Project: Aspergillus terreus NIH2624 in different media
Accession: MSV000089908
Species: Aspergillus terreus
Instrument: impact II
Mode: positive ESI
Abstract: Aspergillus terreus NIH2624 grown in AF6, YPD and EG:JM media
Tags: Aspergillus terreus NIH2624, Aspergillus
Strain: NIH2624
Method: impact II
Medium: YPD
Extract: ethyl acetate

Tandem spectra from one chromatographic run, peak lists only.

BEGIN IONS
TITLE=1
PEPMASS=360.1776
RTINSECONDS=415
155.067 38
156.074 41
168.074 58
170.090 31
180.075 25
182.090 23
185.054 23
185.078 39
198.086 69
212.138 43
214.081 92
224.139 45
226.153 25
254.150 84
258.109 33
258.145 39
270.145 100
271.149 28
282.145 66
296.161 44
300.156 60
314.171 36
END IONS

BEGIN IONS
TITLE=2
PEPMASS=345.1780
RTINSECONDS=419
120.075 14
124.106 2
152.100 67
153.104 9
154.116 5
158.091 6
162.084 2
170.054 3
174.085 3
176.065 5
183.074 12
184.071 3
186.086 100
187.089 18
188.066 2
190.044 4
198.123 7
204.097 9
210.088 3
214.082 8
261.120 3
326.140 2
END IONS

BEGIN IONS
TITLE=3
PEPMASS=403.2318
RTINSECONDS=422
194.112 28
205.092 48
219.144 86
226.117 65
228.134 20
235.110 21
240.132 100
241.136 29
242.112 23
242.152 23
244.093 23
244.129 21
247.140 30
258.144 32
261.060 20
262.064 19
263.075 21
289.057 21
300.153 23
314.170 24
341.183 22
351.224 25
END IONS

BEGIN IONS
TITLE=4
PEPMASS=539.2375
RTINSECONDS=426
154.115 7
171.143 18
240.135 9
290.113 100
291.070 5
291.117 13
292.128 18
311.176 5
332.122 4
344.125 5
347.193 11
377.167 4
377.204 8
378.206 6
397.170 4
431.194 6
449.204 65
450.209 16
461.204 10
462.210 5
491.214 7
503.212 4
END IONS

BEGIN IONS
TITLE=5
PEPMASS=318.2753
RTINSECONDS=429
203.137 14
219.169 100
220.173 15
END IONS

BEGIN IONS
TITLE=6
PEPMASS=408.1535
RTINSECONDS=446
263.077 100
264.081 19
281.088 10
291.072 24
292.076 5
309.084 5
362.148 2
END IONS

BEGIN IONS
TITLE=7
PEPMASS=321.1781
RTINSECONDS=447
122.054 13
134.089 10
136.106 39
140.137 13
148.106 47
162.085 53
162.827 7
164.101 10
176.101 69
177.104 7
178.117 100
179.119 13
191.110 7
203.137 7
204.096 14
219.169 20
235.177 10
247.175 14
275.172 28
276.172 11
293.182 9
321.176 8
END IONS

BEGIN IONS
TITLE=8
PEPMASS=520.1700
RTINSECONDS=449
247.082 14
248.086 2
263.078 11
264.081 2
291.072 100
292.076 18
309.083 43
310.086 8
END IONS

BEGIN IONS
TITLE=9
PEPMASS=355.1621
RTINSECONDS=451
128.064 19
134.090 19
135.049 15
147.038 15
150.085 16
162.086 43
169.136 14
174.121 17
176.065 17
192.132 100
193.135 44
194.051 21
196.106 17
196.127 51
198.123 26
210.085 28
210.121 15
250.136 15
251.824 17
288.191 15
313.091 14
314.167 19
END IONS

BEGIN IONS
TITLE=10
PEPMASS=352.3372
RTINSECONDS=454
121.057 30
122.090 31
150.121 25
164.100 99
168.132 31
177.123 28
190.117 33
192.094 38
192.133 100
194.112 44
194.149 38
207.168 26
214.117 31
233.065 36
234.070 26
236.077 29
236.123 49
241.091 31
249.135 50
277.128 28
292.107 28
317.086 29
END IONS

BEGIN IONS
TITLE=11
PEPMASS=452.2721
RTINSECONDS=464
180.094 3
194.112 39
195.115 5
196.127 4
237.191 3
239.134 3
263.077 100
264.081 12
265.188 21
266.190 6
275.173 3
279.204 3
281.088 18
282.096 3
291.073 31
292.076 5
292.129 4
293.182 19
307.199 9
309.083 9
325.151 4
410.148 3
END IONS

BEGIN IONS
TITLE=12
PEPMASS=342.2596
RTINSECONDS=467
121.058 60
121.096 77
133.094 49
135.110 48
137.089 63
142.043 43
145.095 80
149.090 62
149.127 56
151.106 74
152.099 59
168.058 46
171.040 65
171.113 76
177.159 81
184.201 58
221.196 47
223.077 41
224.972 41
240.229 100
261.210 43
295.143 44
END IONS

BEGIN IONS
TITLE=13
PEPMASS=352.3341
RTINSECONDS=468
143.046 8
164.102 11
166.116 11
170.092 6
176.102 7
178.116 12
180.096 62
181.100 6
194.149 8
198.123 8
209.066 100
210.068 19
220.093 6
227.077 25
237.062 24
244.168 6
249.061 7
262.137 7
263.078 24
275.197 8
283.178 5
283.195 6
END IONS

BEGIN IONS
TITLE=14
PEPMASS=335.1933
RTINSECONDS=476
134.053 4
148.106 34
149.065 3
149.109 7
154.153 22
155.156 4
158.090 6
164.101 4
165.060 2
176.101 100
177.103 9
200.156 2
204.097 22
205.127 11
217.129 2
221.123 3
227.196 2
261.193 8
289.091 6
289.187 7
292.139 2
317.087 4
END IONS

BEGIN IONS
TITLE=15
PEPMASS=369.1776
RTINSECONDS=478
142.116 5
148.105 45
149.109 7
164.102 5
176.101 100
177.105 15
178.118 6
188.138 54
189.143 5
204.096 24
204.120 5
205.098 8
206.112 5
221.131 9
225.086 5
239.113 8
267.182 6
295.179 19
296.179 6
308.290 56
309.295 11
323.173 29
END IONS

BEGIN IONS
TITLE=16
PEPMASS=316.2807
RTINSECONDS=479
121.097 7
123.111 16
147.110 10
148.106 7
155.100 8
161.127 7
163.107 7
168.057 10
172.129 8
177.121 6
184.067 11
185.065 6
192.013 6
198.086 14
203.172 7
219.170 15
238.245 6
255.228 100
256.231 16
256.258 7
283.021 9
285.022 7
END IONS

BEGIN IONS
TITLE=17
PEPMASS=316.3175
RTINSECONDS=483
135.111 1
142.116 1
167.054 1
168.059 1
179.137 1
184.070 3
195.051 1
254.279 3
255.227 2
256.258 1
272.290 4
273.293 1
298.307 29
299.309 4
300.311 1
316.317 100
END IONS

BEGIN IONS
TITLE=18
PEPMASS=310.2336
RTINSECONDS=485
121.023 22
133.096 17
139.105 16
145.093 19
151.106 20
167.054 45
172.106 18
175.113 20
185.064 20
201.132 30
206.078 37
235.082 28
243.180 30
247.139 42
250.899 16
261.192 30
263.077 100
264.081 37
266.123 21
289.187 41
295.057 38
307.200 66
END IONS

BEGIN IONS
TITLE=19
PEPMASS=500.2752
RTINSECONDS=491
133.079 6
155.101 10
164.916 4
177.106 4
194.110 5
228.097 100
229.100 23
230.100 4
254.280 4
277.213 7
306.177 5
313.188 12
331.135 4
341.182 23
342.184 7
352.057 4
411.185 4
437.392 5
471.237 4
497.211 6
498.439 5
500.273 5
END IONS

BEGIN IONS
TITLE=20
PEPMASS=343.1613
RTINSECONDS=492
155.101 15
172.127 25
218.134 11
240.227 18
245.221 16
246.224 11
261.217 44
263.231 11
277.213 14
279.228 50
280.231 11
280.260 28
282.276 15
288.095 11
296.255 20
309.204 14
325.252 100
325.290 15
326.255 25
341.183 17
341.248 15
343.161 51
END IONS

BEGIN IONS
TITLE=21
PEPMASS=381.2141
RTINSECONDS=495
165.084 33
170.988 31
171.130 25
177.000 25
188.139 37
190.081 73
209.949 26
233.066 100
233.125 32
234.145 78
236.081 23
238.174 37
251.078 25
252.079 23
261.062 77
275.062 24
294.240 24
304.063 26
308.202 32
315.386 23
332.216 25
336.192 24
END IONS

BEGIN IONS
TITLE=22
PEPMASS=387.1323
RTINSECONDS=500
149.017 5
167.054 9
168.061 6
169.070 17
210.074 15
211.080 12
222.073 19
228.133 10
242.149 16
250.069 68
251.071 14
267.071 13
268.080 11
295.119 6
323.114 100
324.118 33
325.128 6
341.126 10
351.110 28
369.121 82
370.125 21
387.131 7
END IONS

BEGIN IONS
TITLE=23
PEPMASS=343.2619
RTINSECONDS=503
120.088 15
135.073 18
137.099 16
149.126 41
155.100 18
156.074 84
159.109 20
167.068 15
170.089 33
171.095 16
175.140 17
200.064 33
202.081 19
210.124 15
212.138 65
227.063 15
240.228 17
255.172 15
258.145 90
269.191 23
296.290 100
326.304 14
END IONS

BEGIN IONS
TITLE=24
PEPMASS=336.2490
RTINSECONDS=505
155.100 20
156.104 14
176.136 8
194.107 8
198.143 8
257.826 7
263.233 19
264.236 8
277.212 19
280.258 11
281.158 11
281.262 7
288.249 10
289.188 7
292.221 10
300.872 8
303.178 11
332.216 19
333.178 21
333.219 25
334.232 43
336.247 100
END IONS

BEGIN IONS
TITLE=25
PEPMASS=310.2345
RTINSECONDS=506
121.057 23
121.095 19
133.095 27
135.110 36
149.090 57
151.105 21
155.099 37
159.014 100
163.105 31
165.085 54
165.120 73
181.117 34
191.136 21
205.117 26
206.077 20
247.199 98
248.204 22
249.097 21
263.079 64
268.294 23
275.196 28
291.192 27
END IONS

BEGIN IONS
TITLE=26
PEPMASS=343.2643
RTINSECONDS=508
114.085 37
135.073 24
137.123 24
143.080 29
155.101 23
159.111 46
175.105 30
175.141 24
189.089 24
194.109 24
198.122 46
206.827 24
227.083 31
240.227 100
266.138 27
289.229 23
296.292 38
297.154 28
298.308 44
307.242 23
323.237 34
340.152 26
END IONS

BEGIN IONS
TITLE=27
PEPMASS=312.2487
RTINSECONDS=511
119.080 35
121.094 46
133.095 39
133.923 41
135.075 53
135.110 28
147.111 29
155.102 33
159.014 100
163.105 33
168.862 32
169.116 38
172.853 29
177.122 42
179.137 28
193.150 33
206.079 47
232.056 32
242.075 29
247.201 98
248.202 37
263.077 93
END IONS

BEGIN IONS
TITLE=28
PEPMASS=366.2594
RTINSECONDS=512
129.045 5
137.101 7
166.075 5
177.158 8
220.165 5
226.060 5
243.207 13
248.160 5
261.217 16
278.244 13
279.226 5
318.235 13
320.252 33
321.254 7
323.170 6
334.230 5
343.196 8
346.198 5
351.266 6
364.213 6
364.244 10
366.258 100
END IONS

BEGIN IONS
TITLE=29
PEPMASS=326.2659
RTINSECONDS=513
119.078 49
123.110 38
137.089 35
147.109 34
149.091 44
149.127 48
151.106 42
156.096 49
165.085 39
167.054 100
175.141 37
179.137 36
186.070 29
189.859 51
195.050 53
215.883 35
230.860 29
238.248 31
277.210 41
280.142 52
281.144 32
282.276 34
END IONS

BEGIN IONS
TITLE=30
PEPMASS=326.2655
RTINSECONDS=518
121.094 45
133.094 72
134.098 78
135.110 94
137.090 62
138.084 48
139.987 44
149.091 62
151.069 65
152.107 49
153.122 75
165.121 95
168.861 48
169.153 48
190.867 48
195.051 44
219.204 47
223.175 100
238.107 69
247.834 55
275.195 52
282.313 48
END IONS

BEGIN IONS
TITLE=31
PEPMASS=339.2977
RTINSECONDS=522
119.079 7
140.101 7
147.074 5
147.110 11
158.968 5
159.110 7
162.984 7
168.861 8
173.862 6
183.858 8
198.121 9
199.101 8
221.222 6
227.099 6
240.230 7
245.222 6
249.063 5
263.234 12
271.844 7
280.258 6
283.260 100
323.236 22
END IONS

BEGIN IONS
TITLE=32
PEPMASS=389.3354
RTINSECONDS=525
125.089 32
139.103 25
142.116 22
147.110 22
149.017 93
151.106 23
161.126 62
163.141 26
177.120 30
181.152 34
191.172 23
203.082 19
204.134 41
221.184 22
228.154 22
230.088 30
233.067 31
245.222 100
261.217 20
262.171 21
263.233 87
280.258 46
END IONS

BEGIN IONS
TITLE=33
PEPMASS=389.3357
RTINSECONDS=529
142.116 13
147.110 30
148.092 9
149.017 33
161.126 16
165.154 12
178.957 15
180.973 27
189.160 13
193.155 11
203.171 9
210.179 9
211.137 10
219.206 9
242.198 9
245.221 18
261.928 9
263.231 30
283.259 100
284.263 17
285.268 8
305.246 9
END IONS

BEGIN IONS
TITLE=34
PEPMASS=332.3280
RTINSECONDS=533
135.049 5
149.064 6
158.148 5
168.862 8
172.127 5
172.856 6
177.058 9
179.137 9
198.015 6
203.114 6
218.098 5
219.107 24
220.113 5
240.264 100
241.267 13
246.131 6
247.139 9
249.827 7
289.189 9
290.190 5
290.884 5
332.330 13
END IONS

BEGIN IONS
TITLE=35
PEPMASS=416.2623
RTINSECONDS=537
142.117 18
149.126 40
151.106 21
155.100 15
163.146 16
169.116 17
170.017 15
173.126 21
175.143 20
177.122 20
179.137 17
191.048 20
194.968 21
219.204 22
229.139 21
233.220 24
243.205 44
245.223 24
261.217 100
297.274 63
298.275 23
306.111 26
END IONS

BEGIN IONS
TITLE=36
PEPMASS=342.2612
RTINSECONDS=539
119.080 25
123.074 16
128.100 22
133.095 23
135.110 35
141.085 21
142.117 18
145.095 16
147.112 37
149.127 35
153.120 16
169.153 17
175.141 30
179.135 19
195.169 16
219.855 27
232.811 17
240.228 19
245.221 46
261.219 27
283.259 100
340.354 37
END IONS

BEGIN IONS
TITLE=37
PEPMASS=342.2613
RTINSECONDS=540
119.079 47
121.094 51
123.075 27
131.079 31
133.094 54
135.076 22
135.110 55
149.089 32
149.127 26
152.101 29
153.122 31
159.111 22
161.127 40
163.142 26
167.137 27
169.153 32
177.158 38
183.133 26
240.227 32
283.260 100
326.124 30
340.355 24
END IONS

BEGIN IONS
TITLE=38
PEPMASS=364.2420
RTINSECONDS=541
155.003 12
162.982 15
163.141 20
178.958 35
179.101 14
180.975 50
182.956 17
194.954 43
196.970 51
197.131 13
197.970 14
217.191 13
244.150 24
265.859 15
283.259 14
318.237 100
319.242 45
320.253 39
321.255 19
324.323 27
324.359 19
364.240 54
END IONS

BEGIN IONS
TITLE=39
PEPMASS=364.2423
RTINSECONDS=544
133.096 10
174.145 14
176.138 17
178.958 11
185.022 13
196.970 17
202.152 8
208.889 8
214.980 9
227.197 9
237.837 8
244.150 12
283.258 8
318.238 67
319.241 18
320.252 25
321.257 21
324.323 100
324.355 7
327.269 13
362.349 8
364.243 40
END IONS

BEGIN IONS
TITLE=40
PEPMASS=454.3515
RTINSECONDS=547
118.079 50
138.092 49
155.138 68
171.110 44
200.865 46
205.049 42
231.210 45
243.902 51
245.222 54
247.073 58
251.230 49
258.035 90
263.233 54
270.241 91
283.260 100
285.212 44
311.988 46
324.090 43
334.176 46
346.116 48
451.217 51
452.393 48
END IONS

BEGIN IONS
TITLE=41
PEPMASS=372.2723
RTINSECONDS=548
137.101 5
147.111 5
149.126 4
151.105 4
158.921 3
161.130 4
191.138 3
219.205 4
244.786 7
245.224 4
253.995 6
255.226 3
263.233 7
264.238 8
268.259 8
280.257 3
283.260 16
310.295 3
311.289 12
324.322 100
325.326 20
326.339 5
END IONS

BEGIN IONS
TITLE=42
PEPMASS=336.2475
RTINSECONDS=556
137.092 10
139.104 9
145.095 11
150.082 10
163.142 9
165.120 8
167.989 10
169.113 7
173.127 8
177.119 13
185.125 7
194.108 9
206.109 11
220.125 100
221.128 24
223.175 14
250.250 8
278.242 17
279.249 7
280.256 9
295.270 39
336.246 14
END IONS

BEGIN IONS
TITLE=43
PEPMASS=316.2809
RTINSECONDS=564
117.085 2
125.089 4
128.980 2
133.095 3
156.084 3
167.139 2
174.855 3
182.101 3
187.108 3
189.859 3
203.079 2
212.863 3
217.191 2
217.857 2
219.169 9
226.041 2
243.206 2
254.243 3
255.228 100
256.231 21
298.271 24
299.276 12
END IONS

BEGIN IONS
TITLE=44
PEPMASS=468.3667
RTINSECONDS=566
133.094 100
155.101 41
166.115 49
170.110 41
176.924 46
178.118 43
179.137 50
183.132 38
211.142 65
217.853 53
220.123 55
236.826 42
239.143 42
263.233 96
270.236 82
277.210 44
296.254 50
318.237 67
344.402 36
386.153 46
414.344 39
436.276 44
END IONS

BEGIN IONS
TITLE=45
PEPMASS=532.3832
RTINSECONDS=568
114.087 5
133.080 15
147.075 8
165.085 36
177.107 9
196.970 7
205.153 6
209.112 14
233.184 39
234.189 12
242.170 36
249.183 9
259.202 5
270.239 42
271.150 7
271.241 10
277.212 100
278.217 16
318.240 19
321.239 8
403.232 16
404.236 8
END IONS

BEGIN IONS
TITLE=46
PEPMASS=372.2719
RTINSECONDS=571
133.095 7
135.109 13
137.100 12
142.116 11
147.111 8
155.136 8
161.125 8
183.993 10
189.157 12
191.173 9
226.009 12
244.788 11
245.223 12
263.233 16
268.260 16
273.252 7
311.291 100
312.294 34
325.325 8
331.107 8
368.420 14
369.387 9
END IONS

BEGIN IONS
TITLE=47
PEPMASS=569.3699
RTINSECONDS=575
133.081 24
144.070 27
187.106 26
194.112 22
210.079 23
247.202 24
255.200 23
259.848 28
272.196 100
273.202 31
283.279 30
284.265 23
286.088 25
298.273 24
311.297 27
318.237 84
335.195 24
343.236 31
371.230 63
372.236 35
386.146 22
411.185 24
END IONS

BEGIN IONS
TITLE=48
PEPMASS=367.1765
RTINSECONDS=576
135.073 23
137.101 27
178.959 66
180.093 20
180.938 21
180.974 50
182.954 78
183.954 19
195.953 36
196.969 100
198.965 26
214.875 20
214.981 50
253.994 24
254.276 23
256.296 42
263.230 20
268.260 22
272.793 21
311.292 86
318.233 22
324.323 35
END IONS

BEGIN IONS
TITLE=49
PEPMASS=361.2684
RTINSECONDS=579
110.098 24
123.087 29
139.858 33
147.110 24
163.069 100
163.141 28
166.079 32
170.109 37
172.854 24
190.978 29
203.885 26
213.160 26
233.221 36
235.964 26
246.181 32
247.861 26
256.228 38
263.236 49
280.155 27
298.926 27
320.252 35
359.237 38
END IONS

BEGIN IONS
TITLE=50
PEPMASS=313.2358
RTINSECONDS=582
135.075 36
147.111 68
149.090 33
151.106 30
155.101 47
163.106 81
165.121 50
169.116 100
179.136 45
183.134 49
205.150 45
210.865 25
219.168 34
219.203 27
222.070 27
235.878 33
238.881 27
247.199 85
255.231 71
275.196 27
278.214 30
298.271 28
END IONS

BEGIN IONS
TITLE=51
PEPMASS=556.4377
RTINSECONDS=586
133.080 40
177.106 100
207.132 33
209.006 27
221.134 51
225.105 34
229.153 31
245.219 35
280.256 34
298.274 30
311.293 51
312.290 30
318.233 37
320.252 31
340.322 44
341.325 57
352.174 37
369.219 56
371.225 93
383.240 70
384.241 40
539.486 27
END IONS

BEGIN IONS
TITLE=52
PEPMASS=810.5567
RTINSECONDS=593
151.140 4
199.172 4
237.214 10
247.199 9
278.207 4
291.228 5
292.230 4
296.254 4
298.266 4
307.232 5
311.258 4
313.268 5
318.234 8
325.271 9
456.830 5
535.476 4
537.487 31
538.491 17
549.486 100
550.489 47
551.493 8
771.086 5
END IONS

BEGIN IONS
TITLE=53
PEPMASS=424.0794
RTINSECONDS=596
149.017 57
149.970 9
150.021 6
155.981 6
172.127 5
177.966 12
193.961 8
217.961 8
221.955 100
222.958 13
227.196 12
245.995 10
248.943 21
249.945 6
261.220 5
266.957 12
270.238 5
274.026 7
278.019 9
324.323 11
337.169 5
422.374 5
END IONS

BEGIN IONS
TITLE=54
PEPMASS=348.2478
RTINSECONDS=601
137.098 11
172.857 6
184.858 5
189.967 6
200.864 5
229.027 5
232.036 6
245.058 23
247.034 7
247.073 100
248.042 6
248.079 14
265.051 8
265.085 10
276.148 6
289.068 5
291.064 52
292.067 16
309.074 11
310.348 6
316.273 5
346.272 5
END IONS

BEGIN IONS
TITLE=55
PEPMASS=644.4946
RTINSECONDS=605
133.079 23
155.100 2
177.106 27
221.132 8
302.241 38
303.245 10
304.250 3
318.237 100
319.241 16
320.250 9
327.201 3
336.249 3
348.248 4
459.277 9
460.279 4
END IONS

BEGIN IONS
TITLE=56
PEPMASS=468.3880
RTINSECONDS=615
133.079 77
134.083 10
151.091 11
154.117 8
155.099 8
170.111 30
177.107 58
195.116 28
227.196 76
228.200 11
239.144 28
245.221 16
263.234 12
270.239 73
271.242 10
277.212 14
280.259 13
283.171 100
284.178 7
288.248 12
298.270 9
318.237 7
END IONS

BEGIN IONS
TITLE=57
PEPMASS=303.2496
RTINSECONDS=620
113.052 41
117.062 45
130.069 42
132.021 41
135.111 47
137.003 63
139.859 51
142.902 41
151.123 44
171.846 42
183.993 46
189.859 41
200.861 46
201.880 41
202.870 45
211.201 100
212.233 62
227.862 44
229.208 45
242.241 69
249.052 41
271.139 62
END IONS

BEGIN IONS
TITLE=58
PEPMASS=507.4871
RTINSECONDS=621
135.110 3
149.126 4
153.121 2
156.132 3
163.142 2
177.158 2
184.164 2
198.180 3
219.206 34
220.209 6
237.217 30
238.220 6
254.244 100
255.247 19
256.256 3
266.280 4
268.296 19
269.299 4
END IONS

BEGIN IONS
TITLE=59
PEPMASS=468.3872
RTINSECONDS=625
133.080 100
134.082 24
152.101 17
154.117 21
169.189 18
170.112 32
171.142 18
177.106 53
195.115 20
227.194 33
233.186 19
239.142 18
270.240 53
270.277 22
271.242 15
277.212 19
283.173 39
293.209 16
294.237 15
335.187 20
465.424 14
466.497 23
END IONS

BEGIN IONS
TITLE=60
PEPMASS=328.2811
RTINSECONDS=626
114.085 29
121.007 91
121.096 48
123.110 26
125.090 27
135.110 62
139.105 40
149.126 100
163.142 80
170.148 31
177.158 21
186.215 28
191.174 33
215.884 29
230.858 21
240.265 84
247.238 80
248.240 25
264.265 35
265.249 65
282.276 90
326.375 63
END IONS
